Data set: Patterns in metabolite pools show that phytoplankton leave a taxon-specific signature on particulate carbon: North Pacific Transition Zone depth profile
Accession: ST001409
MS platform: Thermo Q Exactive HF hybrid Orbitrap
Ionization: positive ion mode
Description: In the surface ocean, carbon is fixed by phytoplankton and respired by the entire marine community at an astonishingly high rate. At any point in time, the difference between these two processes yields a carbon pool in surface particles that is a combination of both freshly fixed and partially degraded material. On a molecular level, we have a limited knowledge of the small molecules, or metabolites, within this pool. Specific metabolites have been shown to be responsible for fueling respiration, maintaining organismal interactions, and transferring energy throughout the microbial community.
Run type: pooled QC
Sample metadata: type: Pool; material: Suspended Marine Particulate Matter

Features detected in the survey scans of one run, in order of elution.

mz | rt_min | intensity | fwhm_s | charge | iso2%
201.087 | 9.16 | 3.1e4 | 13 | - | -
207.068 | 9.16 | 3.1e4 | 10 | - | -
284.099 | 9.18 | 9.7e4 | 13 | - | -
157.042 | 9.18 | 6.7e4 | 11 | - | -
146.092 | 9.18 | 5.8e4 | 45 | - | -
331.094 | 9.18 | 3.7e4 | 14 | - | -
245.150 | 9.18 | 3.6e4 | 26 | - | -
445.152 | 9.18 | 3.2e4 | 24 | - | -
191.103 | 9.18 | 3.0e4 | 6 | - | -
289.084 | 9.19 | 9.7e4 | 14 | - | -
252.144 | 9.21 | 3.5e4 | 26 | - | -
156.102 | 9.22 | 1.2e5 | 17 | - | -
172.097 | 9.22 | 3.6e4 | 35 | - | -
154.072 | 9.22 | 3.4e4 | 15 | - | -
313.065 | 9.24 | 5.9e4 | 48 | - | -
161.033 | 9.24 | 5.5e4 | 42 | - | -
189.087 | 9.24 | 4.0e4 | 11 | - | -
245.059 | 9.24 | 3.2e4 | 11 | - | -
176.118 | 9.24 | 3.0e4 | 12 | - | -
192.123 | 9.25 | 5.6e4 | 24 | - | -
196.144 | 9.25 | 3.4e4 | 16 | - | -
311.068 | 9.27 | 1.0e5 | 50 | - | -
184.133 | 9.27 | 5.6e4 | 25 | - | -
145.105 | 9.27 | 3.2e4 | 17 | - | -
170.048 | 9.28 | 5.5e4 | 16 | - | -
201.039 | 9.28 | 4.2e4 | 40 | - | -
131.163 | 9.28 | 4.1e4 | 33 | - | -
198.089 | 9.30 | 2.2e5 | 20 | - | -
323.045 | 9.30 | 1.1e5 | 36 | - | -
408.175 | 9.30 | 5.8e4 | 23 | - | -
313.143 | 9.30 | 3.2e4 | 19 | - | -
138.091 | 9.30 | 3.1e4 | 6 | - | -
94.546 | 9.33 | 1.9e5 | 26 | - | -
186.113 | 9.33 | 1.5e5 | 22 | - | -
223.116 | 9.33 | 3.0e4 | 16 | - | -
103.051 | 9.34 | 3.6e4 | 32 | - | -
260.197 | 9.36 | 3.5e4 | 17 | - | -
257.990 | 9.36 | 3.2e4 | 16 | - | -
325.042 | 9.37 | 8.2e4 | 46 | - | -
93.045 | 9.37 | 3.6e4 | 23 | - | -
259.129 | 9.39 | 5.9e4 | 19 | - | -
216.124 | 9.39 | 3.3e4 | 20 | - | -
182.094 | 9.41 | 1.1e5 | 13 | - | -
214.065 | 9.41 | 7.2e4 | 14 | - | -
759.014 | 9.41 | 4.8e4 | 31 | - | -
107.073 | 9.41 | 3.7e4 | 10 | - | -
245.186 | 9.41 | 3.6e4 | 10 | - | -
115.087 | 9.41 | 3.2e4 | 8 | - | -
421.200 | 9.42 | 3.9e4 | 17 | - | -
121.040 | 9.42 | 3.4e4 | 10 | - | -
162.103 | 9.44 | 5.8e4 | 63 | - | -
105.091 | 9.44 | 3.4e4 | 8 | - | -
212.258 | 9.44 | 3.1e4 | 12 | - | -
177.058 | 9.45 | 3.4e4 | 16 | - | -
759.092 | 9.45 | 3.0e4 | 5 | - | -
447.692 | 9.47 | 4.4e4 | 30 | - | -
302.139 | 9.47 | 3.4e4 | 11 | - | -
176.092 | 9.48 | 8.4e4 | 18 | - | -
757.017 | 9.48 | 7.0e4 | 15 | - | -
145.105 | 9.48 | 3.4e4 | 5 | - | -
129.077 | 9.48 | 3.3e4 | 5 | - | -
122.097 | 9.48 | 3.1e4 | 23 | - | -
94.547 | 9.50 | 1.7e5 | 22 | - | -
132.214 | 9.50 | 4.6e4 | 16 | - | -
99.044 | 9.50 | 4.1e4 | 16 | - | -
328.204 | 9.50 | 3.7e4 | 5 | - | -
132.182 | 9.51 | 4.9e4 | 8 | - | -
200.962 | 9.51 | 3.7e4 | 33 | - | -
142.007 | 9.51 | 3.2e4 | 11 | - | -
199.217 | 9.51 | 3.0e4 | 9 | - | -
303.155 | 9.53 | 2.1e5 | 21 | 1 | -
172.133 | 9.53 | 9.8e4 | 25 | - | -
185.031 | 9.53 | 4.5e4 | 31 | - | -
196.108 | 9.53 | 3.7e4 | 10 | - | -
161.014 | 9.53 | 3.1e4 | 10 | - | -
219.124 | 9.53 | 3.1e4 | 12 | - | -
151.042 | 9.54 | 1.3e5 | 25 | - | -
207.073 | 9.54 | 4.3e4 | 20 | - | -
159.017 | 9.57 | 6.8e4 | 44 | - | -
161.100 | 9.57 | 4.7e4 | 15 | - | -
166.053 | 9.57 | 4.1e4 | 17 | - | -
190.107 | 9.59 | 1.9e5 | 24 | - | -
159.076 | 9.60 | 5.4e4 | 9 | - | -
152.118 | 9.60 | 3.4e4 | 58 | - | -
115.095 | 9.60 | 3.3e4 | 24 | - | -
143.154 | 9.60 | 3.1e4 | 28 | - | -
180.102 | 9.62 | 1.9e5 | 10 | - | -
327.200 | 9.62 | 1.2e5 | 21 | - | -
178.097 | 9.62 | 3.4e4 | 9 | - | -
148.043 | 9.63 | 2.0e5 | 19 | - | -
95.049 | 9.65 | 3.6e4 | 10 | - | -
397.044 | 9.66 | 4.7e4 | 15 | - | -
176.128 | 9.66 | 3.2e4 | 6 | - | -
172.181 | 9.68 | 1.8e5 | 44 | - | -
103.051 | 9.68 | 4.7e4 | 9 | - | -
105.045 | 9.68 | 3.4e4 | 8 | - | -
136.076 | 9.69 | 1.8e5 | 24 | - | -
119.050 | 9.69 | 4.0e4 | 22 | - | -
108.081 | 9.69 | 3.3e4 | 5 | - | -
123.044 | 9.71 | 7.1e4 | 15 | - | -
